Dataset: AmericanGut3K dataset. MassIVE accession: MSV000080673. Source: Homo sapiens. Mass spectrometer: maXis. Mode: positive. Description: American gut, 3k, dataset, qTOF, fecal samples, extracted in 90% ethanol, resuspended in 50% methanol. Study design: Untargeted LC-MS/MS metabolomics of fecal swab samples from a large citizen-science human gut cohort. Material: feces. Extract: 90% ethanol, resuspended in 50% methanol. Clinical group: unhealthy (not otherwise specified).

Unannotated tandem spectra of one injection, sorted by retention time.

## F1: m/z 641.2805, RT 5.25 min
89.037 4
89.060 3
115.057 4
123.117 3
128.061 7
129.071 4
131.084 5
165.096 5
183.119 5
184.122 6
199.148 30
211.138 3
233.073 3
257.194 6
259.169 5
313.188 5
327.200 3
341.171 5
345.204 4
461.216 4
462.213 4
519.244 6
521.240 10
537.346 4
579.287 10
579.332 4
580.226 3
580.282 16
581.263 29
582.263 6
582.300 4
638.284 4
639.298 65
639.475 3
639.680 4
641.280 100

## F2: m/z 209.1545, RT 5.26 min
149.093 4
179.100 10
193.119 11
198.981 5
209.155 100

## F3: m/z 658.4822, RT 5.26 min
101.091 8
115.074 18
117.089 100
121.100 8
149.078 9
175.132 54
179.094 7
185.156 28
197.141 11
203.104 8
217.200 12
233.177 39
257.817 9
270.216 14
271.135 12
271.237 10
291.220 16
292.221 10
327.211 8
328.237 8
330.207 8
335.166 10
335.222 7
349.253 9
407.296 15
427.257 9
433.700 10
503.305 8
505.808 8
521.974 8
599.327 8
601.303 9
607.294 8
640.937 9
655.337 24
656.367 14

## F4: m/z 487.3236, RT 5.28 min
121.103 4
170.109 4
185.009 4
187.151 10
191.989 6
194.004 4
203.044 5
215.179 4
226.948 5
229.161 8
237.072 5
243.000 5
247.172 14
248.173 4
257.005 7
305.184 4
307.198 6
308.193 7
319.194 4
353.234 8
355.211 5
367.214 10
384.191 5
385.119 5
387.188 5
395.247 4
406.136 4
413.247 4
419.164 5
421.131 9
442.160 5
442.193 18
444.145 11
485.225 5
485.309 5
487.323 100

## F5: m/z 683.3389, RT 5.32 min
81.067 9
89.059 16
133.102 13
166.075 9
177.021 9
177.114 14
179.109 9
183.048 10
183.118 12
245.153 10
269.210 19
271.176 10
295.224 9
323.255 19
324.264 9
327.199 10
335.178 9
340.262 15
357.148 100
358.145 17
371.159 47
372.173 22
373.160 16
387.160 10
437.292 10
443.714 9
446.189 9
501.250 14
502.261 13
560.324 10
623.300 17
679.456 13
680.392 19
680.434 13
681.311 12
681.418 16

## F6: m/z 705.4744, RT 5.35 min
119.082 6
133.087 7
135.117 4
163.149 4
171.138 6
172.141 5
175.148 4
185.130 5
195.142 5
203.176 5
211.145 5
221.153 5
225.169 7
227.181 4
235.173 4
321.257 7
337.255 4
338.259 5
339.270 8
355.262 27
356.268 6
357.145 4
357.238 4
357.278 100
358.285 18
359.282 4
371.160 5
373.275 31
374.297 7
375.289 10
405.219 4
465.252 4
538.302 4
700.325 5
702.477 5
703.418 4

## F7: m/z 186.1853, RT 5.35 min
79.052 9
80.055 10
88.075 7
125.133 10
153.956 9
163.939 12
186.187 100

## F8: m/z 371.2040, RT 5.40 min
85.030 2
89.057 1
106.072 1
119.088 1
121.099 1
133.098 2
149.135 4
151.135 1
156.116 1
157.035 1
177.093 1
177.114 1
178.078 1
181.928 1
192.093 1
197.130 2
201.056 1
213.160 1
227.178 1
229.157 1
233.150 1
240.984 1
243.174 1
245.121 1
254.921 1
281.256 1
309.219 2
311.221 1
327.191 1
337.211 1
337.251 2
346.218 2
347.204 2
355.268 4
369.219 2
371.206 100

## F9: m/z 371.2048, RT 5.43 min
89.061 6
105.067 5
133.099 8
140.116 5
147.116 4
160.009 5
171.104 3
173.128 4
201.036 5
249.188 6
253.157 3
311.218 3
328.199 5
329.188 9
334.280 3
369.225 3
369.312 4
371.203 100

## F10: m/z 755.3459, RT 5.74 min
89.058 6
106.070 5
144.082 8
157.103 12
170.104 7
177.102 6
181.095 6
183.116 13
211.152 6
253.195 6
254.197 6
256.171 8
313.217 7
393.236 9
405.156 6
455.238 10
513.291 18
515.233 6
515.276 6
552.040 9
573.274 6
573.303 7
576.290 6
633.337 15
635.299 9
636.316 6
693.348 13
695.323 24
696.321 6
697.343 8
697.377 7
751.360 8
752.353 9
753.370 100
753.502 8
755.351 99

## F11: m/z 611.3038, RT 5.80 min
111.076 6
119.087 8
121.100 5
131.084 6
133.087 7
177.162 4
185.028 5
185.095 4
193.116 5
225.184 5
247.198 4
265.148 4
313.234 6
371.220 6
429.263 4
431.243 10
443.178 5
453.241 5
487.291 4
489.221 4
489.277 9
491.262 27
492.260 11
493.281 10
549.309 18
550.299 6
551.277 31
552.284 5
553.281 7
576.320 5
608.312 8
608.378 8
608.881 13
609.323 51
609.379 6
611.308 100

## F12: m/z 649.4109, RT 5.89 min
147.122 4
161.044 3
177.110 3
199.145 3
210.113 3
214.070 3
229.201 6
259.158 3
281.162 5
309.178 3
310.295 4
323.270 3
331.870 3
337.224 3
375.202 4
460.991 3
463.251 4
466.333 3
469.304 3
524.367 3
527.326 4
529.312 4
530.320 3
531.326 3
575.830 3
591.321 3
600.381 9
601.386 4
622.796 3
642.705 4
643.057 3
645.416 4
646.412 14
647.298 3
647.438 6
649.415 100

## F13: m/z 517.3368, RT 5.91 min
114.094 4
119.084 7
145.097 3
159.118 6
165.125 3
177.118 4
203.180 4
228.133 3
256.953 4
258.244 5
258.901 3
258.990 4
262.226 5
263.213 4
275.197 7
310.155 4
354.716 5
381.264 5
395.134 7
395.245 4
436.156 4
441.277 7
449.185 4
454.177 8
455.163 6
468.299 7
469.307 4
472.170 5
473.180 4
479.327 5
497.171 4
506.726 4
514.320 4
515.307 6
515.360 7
517.333 100

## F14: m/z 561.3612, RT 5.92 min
83.085 5
89.058 15
93.073 5
121.058 4
131.069 5
144.074 11
155.080 6
155.097 5
169.091 5
203.177 7
211.136 6
221.121 5
221.140 6
245.106 5
250.146 6
254.157 5
261.225 6
282.181 4
283.181 6
315.187 5
349.153 5
363.247 7
377.203 5
397.243 5
419.185 5
438.736 6
494.234 4
499.293 4
503.314 7
504.317 5
512.829 8
556.339 5
558.381 12
559.385 17
559.679 10
561.360 100

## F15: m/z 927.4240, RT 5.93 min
87.047 5
119.082 5
132.091 7
133.084 7
154.071 7
168.093 9
171.119 13
187.145 6
273.177 5
279.215 7
426.278 5
486.305 5
505.303 5
565.312 7
625.340 5
670.397 5
685.359 8
745.336 6
745.388 9
746.360 6
747.358 7
748.979 6
760.430 7
804.385 5
805.399 5
807.404 11
847.608 6
865.406 11
866.435 9
867.390 14
868.396 6
923.425 11
923.560 9
924.552 6
925.443 85
927.424 100

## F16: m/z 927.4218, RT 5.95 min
129.071 8
155.087 10
168.093 7
169.099 6
183.116 9
242.290 5
305.224 6
323.245 5
425.269 5
486.301 6
565.307 8
566.315 5
627.316 10
676.546 6
685.358 10
686.358 7
747.351 9
807.380 13
808.373 5
826.554 6
827.552 5
828.562 5
840.896 5
843.112 7
863.406 6
865.421 11
866.430 7
867.397 18
868.427 16
923.424 6
923.551 14
924.429 12
924.561 10
925.438 100
925.668 6
927.425 91

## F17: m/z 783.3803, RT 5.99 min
137.135 5
143.089 7
161.139 5
185.134 6
197.137 5
229.143 6
265.161 5
291.230 8
331.187 5
423.266 7
481.292 5
483.271 10
485.299 6
498.239 5
541.335 5
543.294 10
559.313 5
637.647 5
661.366 13
663.302 6
663.370 10
664.335 9
693.654 5
698.446 6
721.379 13
723.369 25
724.376 6
759.380 7
779.504 5
779.917 5
780.388 16
780.453 6
781.323 8
781.394 78
781.501 8
783.377 100

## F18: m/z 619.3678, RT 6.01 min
89.060 6
186.963 5
225.928 6
227.924 6
228.912 7
243.942 7
244.926 5
245.938 16
246.920 12
247.935 10
248.915 8
254.927 8
265.955 5
267.941 8
269.935 14
287.947 13
289.944 17
290.930 6
309.951 6
311.946 8
329.961 10
331.955 12
349.964 10
351.962 8
393.970 19
411.982 6
413.973 14
415.967 5
455.986 16
457.986 6
475.991 17
477.988 17
540.007 55
558.015 14
617.377 5
619.368 100

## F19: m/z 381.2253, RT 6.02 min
83.085 3
109.098 4
137.038 3
171.008 4
197.026 3
203.037 2
203.185 2
209.061 3
227.068 2
232.074 3
241.084 3
261.180 4
295.069 2
309.157 2
321.201 24
322.205 3
323.215 2
341.214 11
342.213 2
359.221 2
378.144 2
381.227 100

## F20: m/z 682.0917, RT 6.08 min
87.043 17
89.059 58
113.062 8
117.089 9
133.084 60
144.078 18
161.125 8
167.104 8
175.097 13
177.112 34
199.125 8
209.112 8
210.117 23
221.137 23
227.204 11
232.124 11
247.209 16
254.138 9
265.159 14
276.154 8
289.192 8
291.229 16
407.205 15
451.229 15
495.258 8
539.295 8
551.310 8
674.430 8
674.770 11
675.420 7
678.402 8
678.936 10
679.431 14
680.101 30
680.440 33
682.087 100

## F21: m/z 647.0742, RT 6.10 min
80.053 15
85.100 20
87.042 27
89.058 84
102.068 12
121.064 24
124.080 30
127.147 11
131.069 17
133.085 100
134.087 10
144.076 12
146.093 13
155.100 23
165.088 11
166.094 14
168.105 13
175.095 10
177.112 52
188.104 13
199.122 13
209.119 11
210.113 11
221.138 38
243.152 22
247.205 27
265.164 12
291.232 27
309.190 11
311.203 11
407.212 16
451.228 8
495.257 15
644.705 15
645.072 9
645.402 11

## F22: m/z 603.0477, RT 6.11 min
80.053 12
85.099 27
87.042 14
89.058 81
102.067 15
117.090 10
121.063 25
124.079 9
127.147 10
131.068 10
133.086 100
144.078 14
146.093 11
155.099 24
165.090 14
166.091 20
168.106 9
175.097 8
177.113 63
188.103 9
199.125 12
210.117 7
221.140 28
227.200 7
243.151 13
247.206 28
254.144 8
265.163 17
276.160 8
291.231 20
292.237 7
309.191 8
311.199 9
407.199 14
451.229 9
495.253 7

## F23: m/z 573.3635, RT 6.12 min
80.053 11
85.100 18
87.043 23
89.058 88
102.067 18
117.091 18
121.063 44
124.079 22
127.147 11
131.068 11
133.085 100
144.077 11
146.094 16
155.099 19
165.090 19
166.091 12
168.106 12
175.096 9
177.112 76
178.118 8
190.120 10
199.125 23
210.112 9
221.137 32
227.201 11
232.128 8
243.153 11
247.207 20
265.166 11
291.232 22
311.204 9
333.715 8
407.201 9
451.226 13
495.260 7
571.323 9

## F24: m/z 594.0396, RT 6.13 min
85.099 28
87.042 24
89.058 100
102.066 13
117.090 15
121.064 21
124.079 24
127.148 24
133.085 98
144.075 15
146.093 14
165.092 22
166.090 29
175.094 12
177.112 63
188.103 18
199.093 11
199.123 15
210.117 19
221.136 29
227.201 14
232.131 12
247.206 24
254.144 15
265.166 13
276.158 15
291.234 23
355.229 13
407.205 18
451.231 20
495.254 14
588.021 17
592.047 26
592.343 16
592.377 15
594.033 56

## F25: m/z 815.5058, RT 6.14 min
85.099 6
87.043 8
89.058 27
117.089 5
121.063 4
124.080 5
131.070 6
133.085 39
135.078 5
144.079 5
155.099 5
165.090 4
166.089 5
175.098 4
177.112 32
199.129 4
209.115 4
221.139 14
227.201 64
228.202 9
243.153 7
247.204 12
265.166 12
287.183 4
291.233 17
335.254 4
407.197 7
451.231 5
683.371 4
804.489 4
805.004 7
811.538 10
812.466 6
812.537 5
813.013 100
813.515 80

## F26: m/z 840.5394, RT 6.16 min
89.058 1
133.085 1
227.201 3
228.206 2
639.356 2
836.593 2
837.503 10
838.005 10
838.505 5
839.012 1
840.539 100

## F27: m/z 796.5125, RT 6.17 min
89.058 2
133.086 2
177.112 2
227.200 2
595.332 2
792.559 2
793.476 9
793.979 8
794.481 4
794.977 1
796.513 100

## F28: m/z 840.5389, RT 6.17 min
227.199 3
228.203 3
639.356 2
836.582 3
837.508 4
838.003 3
838.512 2
840.539 100

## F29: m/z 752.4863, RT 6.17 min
89.059 2
133.086 3
177.112 2
221.140 1
227.200 1
228.205 1
291.233 1
551.303 3
749.450 6
749.952 6
750.454 3
752.486 100

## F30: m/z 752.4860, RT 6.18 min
133.086 2
551.304 3
749.451 3
749.954 3
752.486 100

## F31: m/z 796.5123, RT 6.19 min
133.086 1
227.200 2
595.331 2
792.561 2
793.476 2
793.979 2
796.512 100

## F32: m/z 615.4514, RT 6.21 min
89.058 6
133.086 5
177.112 3
221.140 1
227.201 100
228.204 15
229.207 2
419.225 2
553.397 1
597.421 12
598.425 4
615.451 15

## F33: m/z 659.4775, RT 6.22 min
89.059 6
133.085 6
177.112 2
221.137 1
227.201 100
228.204 14
229.208 1
463.251 2
597.424 2
641.447 8
642.451 3
659.477 14

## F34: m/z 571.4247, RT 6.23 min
89.058 5
133.086 5
177.111 3
227.201 100
228.204 16
229.206 2
375.199 1
509.370 1
553.396 15
554.399 5
555.402 1
571.424 10

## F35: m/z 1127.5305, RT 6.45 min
107.068 3
121.100 4
130.075 3
169.105 3
177.091 4
183.116 5
194.105 3
277.195 5
323.156 3
402.292 3
451.914 3
589.372 3
647.353 6
746.428 4
747.436 4
769.349 3
825.451 3
827.427 3
887.421 4
888.461 4
945.481 5
947.472 16
948.464 8
1005.469 3
1005.510 3
1007.472 7
1008.480 5
1010.506 3
1065.499 7
1067.502 15
1068.513 5
1069.524 5
1123.528 6
1123.601 4
1125.546 33
1127.528 100

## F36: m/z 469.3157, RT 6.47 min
84.078 2
85.064 2
85.097 2
87.040 2
89.059 3
91.056 2
112.075 2
121.103 3
133.083 2
148.121 2
149.135 4
153.121 2
161.128 3
165.095 2
169.084 2
170.083 2
175.147 2
196.136 2
205.195 5
206.199 3
227.202 2
231.193 2
233.226 2
283.177 3
306.043 2
321.178 3
341.062 2
347.219 5
407.242 7
415.756 2
451.354 2
466.289 4
467.262 49
467.315 8
467.715 2
469.313 100

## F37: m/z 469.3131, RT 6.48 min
79.051 4
87.042 2
89.055 2
94.071 2
107.085 8
133.092 4
135.103 3
143.108 2
147.114 2
149.130 4
157.076 2
171.109 2
177.158 2
195.046 2
205.195 9
206.202 4
209.087 3
224.218 3
227.204 4
228.209 3
249.229 4
260.176 2
283.176 5
284.186 2
329.158 2
351.242 2
407.239 15
408.239 3
409.242 2
429.160 2
465.166 2
466.273 5
466.783 2
467.259 65
467.764 4
469.315 100

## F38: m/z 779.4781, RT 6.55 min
89.056 2
93.068 1
133.089 2
165.092 1
171.118 1
177.115 1
221.143 1
227.201 7
228.205 5
247.208 1
263.232 1
267.212 1
281.225 1
325.275 2
471.247 1
491.246 1
564.667 1
580.303 1
580.422 1
585.344 1
603.379 1
676.603 1
699.386 1
723.393 2
724.391 1
729.631 1
733.481 2
754.464 1
775.475 2
775.520 5
776.455 3
776.498 2
776.943 1
777.406 1
777.497 9
779.477 100

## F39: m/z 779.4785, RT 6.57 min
105.069 1
133.087 4
161.087 1
194.139 2
219.126 1
227.196 4
228.206 4
229.206 2
305.250 1
325.273 4
335.147 2
344.238 1
508.338 1
509.280 1
519.317 1
529.159 1
542.307 1
586.298 1
603.350 2
663.360 2
691.342 1
721.393 1
722.375 2
764.555 1
768.451 1
775.398 1
775.519 5
776.437 2
776.479 2
776.525 3
776.816 1
776.982 3
777.135 2
777.472 10
777.549 2
779.479 100

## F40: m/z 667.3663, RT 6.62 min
87.041 3
89.057 3
133.084 6
134.099 3
188.105 3
189.161 3
199.125 3
201.166 4
205.108 4
215.182 3
227.200 85
228.199 8
255.237 5
283.269 4
307.265 6
325.275 8
426.301 2
427.281 9
485.335 7
487.308 7
488.306 4
489.307 3
545.339 4
547.324 9
548.326 2
605.368 8
607.346 25
608.354 10
641.455 5
663.380 3
663.450 3
664.370 7
664.440 6
665.286 3
665.390 24
667.367 100
